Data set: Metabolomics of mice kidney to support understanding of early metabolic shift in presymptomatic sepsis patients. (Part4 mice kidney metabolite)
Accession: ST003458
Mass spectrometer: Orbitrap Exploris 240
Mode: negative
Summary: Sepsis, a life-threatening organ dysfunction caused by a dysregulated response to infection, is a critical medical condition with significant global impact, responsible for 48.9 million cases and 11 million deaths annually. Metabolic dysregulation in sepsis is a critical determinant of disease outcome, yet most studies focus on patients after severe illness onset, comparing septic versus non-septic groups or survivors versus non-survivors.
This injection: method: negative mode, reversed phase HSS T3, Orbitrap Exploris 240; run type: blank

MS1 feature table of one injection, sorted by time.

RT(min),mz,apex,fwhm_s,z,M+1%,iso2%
8.20,159.869,3.8e4,35,-,-,-
8.20,112.988,3.6e4,4,-,-,-
8.20,464.880,3.6e4,22,-,-,-
8.21,171.879,3.5e4,29,-,-,-
8.21,210.884,3.1e4,3,-,-,-
8.21,657.749,2.7e4,7,-,-,-
8.21,669.750,2.6e4,10,-,-,-
8.21,451.808,2.5e4,4,-,-,-
8.21,117.913,2.5e4,4,-,-,-
8.22,285.853,4.4e4,64,-,-,-
8.22,136.863,4.0e4,6,-,-,-
8.22,251.938,2.9e4,14,-,-,-
8.22,172.909,2.8e4,6,-,-,-
8.22,160.893,2.6e4,9,-,-,-
8.22,860.675,2.4e4,9,-,-,-
8.22,380.922,2.4e4,6,-,-,-
8.23,618.763,1.0e5,80,-,-,-
8.23,482.790,7.4e4,90,-,-,-
8.23,191.932,3.2e4,12,-,-,-
8.23,488.779,3.1e4,9,-,-,-
8.24,576.863,5.2e4,61,-,-,-
8.24,165.933,4.5e4,63,-,-,-
8.24,622.761,4.2e4,51,-,-,-
8.24,223.951,3.6e4,26,-,-,-
8.24,544.819,3.5e4,36,-,-,-
8.24,597.790,3.4e4,9,-,-,-
8.24,210.916,3.1e4,25,-,-,-
8.24,372.901,2.5e4,7,-,-,-
8.24,164.897,2.5e4,9,-,-,-
8.24,417.848,2.4e4,11,-,-,-
8.25,176.909,7.1e4,59,-,-,-
8.25,195.811,4.6e4,53,-,-,-
8.25,199.900,4.3e4,54,-,-,-
8.25,455.786,2.9e4,7,-,-,-
8.25,524.775,2.6e4,9,-,-,-
8.27,462.878,8.3e4,76,-,-,-
8.27,460.950,8.1e4,3,-,-,-
8.27,358.841,6.1e4,82,-,-,-
8.27,256.867,3.9e4,25,-,-,-
8.27,239.870,3.4e4,33,-,-,-
8.27,573.788,3.2e4,6,-,-,-
8.27,220.896,3.1e4,4,-,-,-
8.27,550.799,3.0e4,13,-,-,-
8.27,644.850,2.9e4,14,-,-,-
8.27,624.803,2.8e4,6,-,-,-
8.28,451.966,1.0e5,3,-,-,-
8.28,792.690,9.5e4,78,1,32,-
8.28,445.977,7.9e4,3,-,-,-
8.28,205.883,4.7e4,55,-,-,-
8.28,390.873,4.7e4,32,-,-,-
8.28,670.779,4.6e4,5,-,-,-
8.28,660.824,4.2e4,59,-,-,-
8.28,289.895,3.6e4,23,-,-,-
8.28,304.915,3.4e4,4,-,-,-
8.28,195.874,3.1e4,15,-,-,-
8.28,588.897,2.9e4,15,-,-,-
8.28,294.880,2.9e4,26,-,-,-
8.28,149.004,2.8e4,11,-,-,-
8.29,335.862,9.7e4,90,-,-,-
8.29,608.809,7.4e4,83,-,-,-
8.29,582.881,6.7e4,18,-,-,-
8.29,602.792,6.2e4,56,-,-,-
8.29,275.906,4.6e4,57,-,-,-
8.29,190.888,3.5e4,33,-,-,-
8.29,128.871,2.7e4,4,-,-,-
8.29,325.833,2.4e4,4,-,-,-
8.30,207.919,1.1e5,90,-,-,-
8.30,439.888,7.3e4,74,-,-,-
8.30,174.908,5.3e4,55,-,-,-
8.30,128.950,2.6e4,5,-,-,-
8.31,440.887,6.4e4,51,-,-,-
8.31,592.836,6.1e4,51,-,-,-
8.31,190.934,5.5e4,67,-,-,-
8.32,222.950,8.4e4,64,-,-,-
8.32,146.931,6.3e4,70,-,-,-
8.32,251.852,3.3e4,34,-,-,-
8.32,187.097,3.2e4,13,-,-,-
8.32,190.923,2.7e4,7,-,-,-
8.32,538.800,2.4e4,5,-,-,-
8.33,271.929,6.6e4,55,-,-,-
8.33,406.862,4.7e4,67,-,-,-
8.33,458.862,4.6e4,51,-,-,-
8.33,182.902,2.9e4,6,-,-,-
8.34,350.858,3.6e4,10,-,-,-
8.34,292.869,3.3e4,20,-,-,-
8.34,344.864,3.1e4,8,-,-,-
8.34,278.889,3.0e4,4,-,-,-
8.34,251.915,2.8e4,17,-,-,-
8.34,206.855,2.6e4,10,-,-,-
8.35,174.951,1.1e5,69,-,-,-
8.35,199.881,8.3e4,13,-,-,-
8.35,284.878,8.2e4,30,-,-,-
8.35,229.862,7.5e4,33,-,-,-
8.35,297.864,5.3e4,31,-,-,-
8.35,178.872,5.2e4,67,-,-,-
8.35,102.938,5.2e4,43,-,-,-
8.35,157.863,3.8e4,25,-,-,-
8.35,231.871,3.7e4,5,-,-,-
8.35,100.929,3.7e4,17,-,-,-
8.35,310.842,3.5e4,36,-,-,-
8.35,307.893,3.3e4,7,-,-,-
8.35,117.913,3.0e4,9,-,-,-
8.35,322.889,2.5e4,17,-,-,-
8.36,174.926,8.4e4,72,-,-,-
8.36,220.814,5.0e4,9,-,-,-
8.36,686.752,4.8e4,18,-,-,-
8.36,126.874,4.2e4,47,-,-,-
8.36,554.719,4.0e4,33,-,-,-
8.36,254.891,3.8e4,42,-,-,-
8.36,418.846,3.6e4,21,-,-,-
8.36,527.808,3.1e4,11,-,-,-
8.36,556.720,2.5e4,6,-,-,-
8.38,240.872,1.1e5,73,-,-,-
8.38,484.789,7.2e4,75,-,-,-
8.38,219.845,4.7e4,55,-,-,-
8.38,451.808,3.7e4,26,-,-,-
8.38,181.862,3.6e4,7,-,-,-
8.38,417.848,3.2e4,7,-,-,-
8.38,263.866,3.0e4,19,-,-,-
8.38,256.867,2.9e4,8,-,-,-
8.38,147.939,2.6e4,5,-,-,-
8.39,122.894,1.0e5,57,-,-,-
8.39,180.906,8.2e4,55,-,-,-
8.39,406.846,5.8e4,81,-,-,-
8.39,437.222,4.6e4,3,-,-,-
8.39,237.931,4.6e4,61,-,-,-
8.39,173.909,4.5e4,65,-,-,-
8.39,161.894,4.3e4,61,-,-,-
8.39,130.984,3.9e4,72,-,-,-
8.39,205.014,3.9e4,15,-,-,-
8.39,325.907,3.8e4,23,-,-,-
8.39,302.874,3.4e4,5,-,-,-
8.39,305.870,2.9e4,18,-,-,-
8.39,172.909,2.8e4,9,-,-,-
8.39,147.935,2.7e4,7,-,-,-
8.40,357.922,3.3e4,28,-,-,-
8.40,619.766,3.0e4,5,-,-,-
8.41,223.902,9.0e4,14,-,-,-
8.41,197.902,4.8e4,28,-,-,-
8.41,216.870,3.1e4,21,-,-,-
8.41,136.984,3.0e4,11,-,-,-
8.41,657.749,2.5e4,6,-,-,-
8.42,146.935,6.8e4,67,-,-,-
8.42,747.692,4.6e4,65,-,-,-
8.42,586.818,3.9e4,45,-,-,-
8.42,561.865,3.3e4,6,-,-,-
8.42,271.893,2.8e4,3,-,-,-
8.43,242.887,9.9e4,69,-,-,-
8.43,162.893,4.2e4,36,-,-,-
8.43,260.902,3.9e4,28,-,-,-
8.43,597.790,3.4e4,12,-,-,-
8.43,157.968,3.3e4,6,-,-,-
8.43,402.164,3.0e4,6,-,-,-
8.43,230.905,2.8e4,7,-,-,-
8.44,670.780,3.9e4,11,-,-,-
8.44,98.907,3.5e4,7,-,-,-
8.44,75.009,2.7e4,8,-,-,-
8.45,505.801,4.0e4,60,-,-,-
8.45,244.884,3.7e4,9,-,-,-
8.45,87.925,3.7e4,34,-,-,-
8.45,464.803,2.9e4,3,-,-,-
8.45,650.869,2.7e4,15,-,-,-
8.46,299.234,9.9e4,3,-,-,-
8.46,124.891,4.1e4,41,-,-,-
8.46,266.896,3.2e4,15,-,-,-
8.46,292.883,2.8e4,17,-,-,-
8.46,482.838,2.6e4,6,-,-,-
8.47,468.816,3.4e4,3,-,-,-
8.47,128.950,2.4e4,11,-,-,-
8.49,188.933,8.4e4,90,-,-,-
8.49,125.899,6.7e4,40,-,-,-
8.49,283.856,6.2e4,51,-,-,-
8.49,171.886,5.1e4,44,-,-,-
8.49,536.805,4.4e4,53,-,-,-
8.49,182.903,3.8e4,12,-,-,-
8.49,365.885,3.1e4,14,-,-,-
8.49,525.772,3.0e4,17,-,-,-
8.49,319.890,2.3e4,14,-,-,-
8.50,143.914,9.4e4,70,-,-,-
8.50,191.860,7.8e4,65,-,-,-
8.50,193.857,7.5e4,70,-,-,-
8.50,334.907,3.4e4,26,-,-,-
8.50,164.836,3.3e4,40,-,-,-
8.50,349.867,3.3e4,7,-,-,-
8.51,517.968,5.7e4,3,-,-,-
8.51,231.885,4.7e4,67,-,-,-
8.51,114.949,4.3e4,22,-,-,-
8.51,175.910,2.9e4,7,-,-,-
8.51,349.903,2.6e4,7,-,-,-
8.52,235.827,1.1e5,29,-,-,-
8.52,127.942,1.1e5,73,-,-,-
8.52,230.869,9.7e4,4,-,-,-
8.52,197.924,9.0e4,39,-,-,-
8.52,219.833,9.0e4,4,-,-,-
8.52,115.903,8.6e4,33,-,-,-
8.52,227.796,8.4e4,28,-,-,-
8.52,86.947,7.3e4,83,-,-,-
8.52,198.864,7.0e4,5,-,-,-
8.52,131.935,6.7e4,23,-,-,-
8.52,310.842,5.7e4,13,-,-,-
8.52,398.141,5.2e4,57,-,-,-
8.52,201.957,5.0e4,57,-,-,-
8.52,171.932,4.8e4,28,-,-,-
8.52,102.942,4.7e4,75,-,-,-
8.52,153.869,4.4e4,73,-,-,-
8.52,248.805,4.2e4,12,-,-,-
8.52,144.910,4.1e4,23,-,-,-
8.52,328.890,3.9e4,68,-,-,-
8.52,301.815,3.8e4,7,-,-,-
8.52,311.843,3.6e4,20,-,-,-
8.52,164.897,3.4e4,7,-,-,-
8.53,550.799,3.5e4,10,-,-,-
8.53,178.911,3.3e4,14,-,-,-
8.53,203.074,3.1e4,18,-,-,-
8.54,247.902,8.2e4,44,-,-,-
8.54,443.083,4.4e4,3,-,-,-
8.54,309.153,3.6e4,10,-,-,-
8.54,501.115,3.4e4,6,-,-,-
8.54,793.690,2.9e4,12,-,-,-
8.54,489.826,2.6e4,4,-,-,-
8.55,120.908,6.7e4,71,-,-,-
8.55,433.128,6.4e4,7,-,-,-
8.55,88.933,5.4e4,62,-,-,-
8.55,99.962,5.2e4,72,-,-,-
8.55,207.976,4.5e4,40,-,-,-
8.55,176.949,3.9e4,27,-,-,-
8.55,382.131,3.7e4,7,-,-,-
8.55,511.071,3.2e4,7,-,-,-
8.55,728.809,2.5e4,5,-,-,-
8.56,165.894,9.3e4,79,-,-,-
8.56,207.968,5.7e4,58,-,-,-
8.56,93.909,4.8e4,55,-,-,-
8.56,232.840,4.2e4,26,-,-,-
8.56,369.877,3.5e4,15,-,-,-
8.56,195.874,2.9e4,5,-,-,-
8.56,218.860,2.9e4,14,-,-,-
8.56,172.909,2.8e4,12,-,-,-
8.56,138.020,2.4e4,4,-,-,-
8.57,456.862,1.1e5,63,-,-,-
8.57,304.909,6.5e4,39,-,-,-
8.57,103.920,5.5e4,42,-,-,-
8.57,346.863,5.1e4,9,-,-,-
8.57,365.884,3.5e4,8,-,-,-
8.57,305.870,3.1e4,17,-,-,-
8.57,289.895,2.9e4,5,-,-,-
8.57,561.865,2.9e4,9,-,-,-
8.57,216.870,2.3e4,5,-,-,-
8.58,404.846,9.4e4,65,-,-,-
8.58,534.781,5.4e4,60,-,-,-
8.58,507.876,4.7e4,78,-,-,-
8.58,239.870,4.6e4,18,-,-,-
8.58,146.884,3.5e4,24,-,-,-
8.58,227.901,3.0e4,31,-,-,-
8.58,237.824,2.9e4,5,-,-,-
8.58,261.881,2.6e4,7,-,-,-
8.58,168.989,2.3e4,5,-,-,-
8.60,525.808,8.3e4,44,-,-,-
8.60,410.812,4.6e4,43,-,-,-
8.60,162.934,3.6e4,37,-,-,-
8.60,256.868,3.2e4,13,-,-,-
8.60,290.890,3.2e4,8,-,-,-
8.60,128.871,3.2e4,5,-,-,-
8.60,611.718,3.1e4,11,-,-,-
8.60,519.777,2.9e4,8,-,-,-
8.60,228.897,2.4e4,7,-,-,-
8.61,163.978,5.4e4,63,-,-,-
8.61,212.921,4.5e4,59,-,-,-
8.61,209.919,3.9e4,14,-,-,-
8.61,146.927,2.5e4,3,-,-,-
8.61,218.952,2.4e4,7,-,-,-
8.62,223.901,9.8e4,5,-,-,-
8.62,281.902,7.5e4,55,-,-,-
8.62,233.155,6.2e4,4,-,-,-
8.62,165.844,6.2e4,38,-,-,-
8.62,673.742,3.9e4,18,-,-,-
8.62,588.898,3.6e4,12,-,-,-
8.62,190.888,3.4e4,13,-,-,-
8.62,117.913,3.2e4,11,-,-,-
8.62,380.922,2.9e4,21,-,-,-
8.62,321.872,2.4e4,5,-,-,-
8.63,524.849,8.5e4,64,-,-,-
8.63,228.908,7.0e4,55,-,-,-
8.63,143.932,4.8e4,69,-,-,-
8.63,222.901,4.6e4,42,-,-,-
8.63,604.793,3.3e4,6,-,-,-
8.63,573.788,3.2e4,9,-,-,-
8.63,622.706,3.2e4,5,-,-,-
8.63,550.799,3.1e4,9,-,-,-
8.63,402.163,2.7e4,5,-,-,-
8.63,160.893,2.7e4,8,-,-,-
8.63,494.816,2.5e4,10,-,-,-
8.63,306.908,2.5e4,8,-,-,-
8.64,534.805,7.8e4,61,-,-,-
8.64,209.923,6.0e4,36,-,-,-
8.64,325.833,3.7e4,9,-,-,-
8.64,231.871,3.2e4,14,-,-,-
8.64,271.893,3.2e4,13,-,-,-
8.64,463.891,3.2e4,5,-,-,-
8.64,187.873,2.7e4,9,-,-,-
8.65,426.829,4.7e4,85,-,-,-
8.65,398.887,4.6e4,66,-,-,-
8.65,686.752,4.5e4,12,-,-,-
8.65,271.874,4.2e4,65,-,-,-
8.65,100.926,3.6e4,22,-,-,-
8.65,330.899,3.3e4,7,-,-,-
8.65,591.761,3.2e4,4,-,-,-
8.65,251.938,3.2e4,12,-,-,-
8.65,244.884,3.0e4,9,-,-,-
8.65,202.929,2.9e4,11,-,-,-
8.66,526.850,4.4e4,72,-,-,-
8.66,220.896,3.2e4,22,-,-,-
8.66,181.907,2.5e4,3,-,-,-
8.67,136.902,5.9e4,30,-,-,-
8.67,175.962,5.4e4,20,-,-,-
8.67,110.976,4.5e4,5,-,-,-
8.67,89.941,3.4e4,18,-,-,-
8.67,102.957,3.4e4,10,-,-,-
8.67,210.916,3.2e4,9,-,-,-
8.67,75.009,3.1e4,8,-,-,-
8.67,464.880,2.8e4,14,-,-,-
8.68,219.951,1.1e5,24,-,-,-
8.68,338.874,1.1e5,5,-,-,-
8.68,131.951,1.1e5,57,-,-,-
8.68,498.785,8.5e4,28,-,-,-
8.68,515.823,8.3e4,11,-,-,-
8.68,106.944,8.1e4,19,-,-,-
8.68,215.934,7.7e4,18,-,-,-
8.68,500.784,6.1e4,9,-,-,-
8.68,350.858,5.9e4,7,-,-,-
8.68,527.808,5.5e4,18,-,-,-
8.68,660.710,4.7e4,15,-,-,-
8.68,497.849,4.6e4,67,-,-,-
8.68,455.786,3.8e4,6,-,-,-
8.68,147.935,3.6e4,14,-,-,-
8.68,230.905,3.2e4,12,-,-,-
8.68,100.929,3.0e4,6,-,-,-
8.68,191.936,2.7e4,9,-,-,-
8.68,228.897,2.3e4,5,-,-,-
8.69,349.836,6.4e4,26,-,-,-
8.69,302.912,5.2e4,66,-,-,-
8.69,159.869,4.3e4,15,-,-,-
8.69,297.827,4.0e4,18,-,-,-
8.69,289.895,3.9e4,5,-,-,-
8.69,650.868,2.8e4,7,-,-,-
8.71,237.873,9.6e4,64,-,-,-
8.71,223.902,8.5e4,9,-,-,-
8.71,462.878,6.5e4,12,-,-,-
8.71,508.875,4.9e4,55,-,-,-
8.71,186.853,4.4e4,55,-,-,-
8.71,205.014,3.0e4,11,-,-,-
8.71,203.844,2.9e4,5,-,-,-
8.71,583.810,2.6e4,6,-,-,-
8.71,218.860,2.2e4,5,-,-,-
8.72,514.893,8.6e4,52,-,-,-
8.72,511.828,5.9e4,55,-,-,-
8.72,523.774,5.4e4,16,-,-,-
8.72,411.881,4.8e4,46,-,-,-
8.72,288.936,3.8e4,48,-,-,-
8.72,191.946,3.4e4,9,-,-,-
8.72,644.851,3.4e4,17,-,-,-
8.72,417.849,3.2e4,16,-,-,-
8.72,325.906,3.1e4,3,-,-,-
8.72,92.920,2.7e4,6,-,-,-
8.72,418.845,2.6e4,4,-,-,-
8.73,328.904,1.0e5,85,-,-,-
8.73,276.874,5.9e4,60,-,-,-
8.73,372.901,3.7e4,27,-,-,-
8.73,597.790,3.6e4,10,-,-,-
8.73,263.866,3.1e4,7,-,-,-
8.73,654.806,2.9e4,5,-,-,-
8.73,144.910,2.7e4,8,-,-,-
8.74,226.900,6.6e4,69,-,-,-
8.74,589.762,5.1e4,61,-,-,-
8.74,251.852,4.6e4,17,-,-,-
8.74,186.114,3.0e4,7,-,-,-
8.74,591.762,2.8e4,3,-,-,-
8.74,236.920,2.4e4,5,-,-,-
8.75,593.795,4.6e4,67,-,-,-
8.77,496.790,4.8e4,84,-,-,-
8.78,300.920,9.5e4,7,-,-,-
8.78,633.226,8.1e4,5,-,-,-
8.79,561.174,1.0e5,5,-,-,-
8.79,390.906,9.6e4,7,-,-,-
8.79,217.953,8.4e4,9,-,-,-
8.79,293.178,7.9e4,3,-,-,-
8.79,471.261,7.8e4,4,-,-,-
8.79,627.150,7.6e4,4,-,-,-
8.79,280.898,7.4e4,10,-,-,-
8.79,727.150,7.0e4,5,-,-,-
8.79,175.942,7.0e4,9,-,-,-
8.79,656.163,6.1e4,4,-,-,-
8.80,157.931,1.1e5,8,-,-,-
8.80,185.947,1.0e5,5,-,-,-
8.80,557.198,1.0e5,4,-,-,-
8.80,362.875,9.7e4,9,-,-,-
8.80,948.484,9.5e4,3,-,-,-
8.80,495.267,9.0e4,5,-,-,-
8.80,615.194,8.9e4,5,-,-,-
8.80,136.863,8.4e4,4,-,-,-
8.80,555.239,8.1e4,5,-,-,-
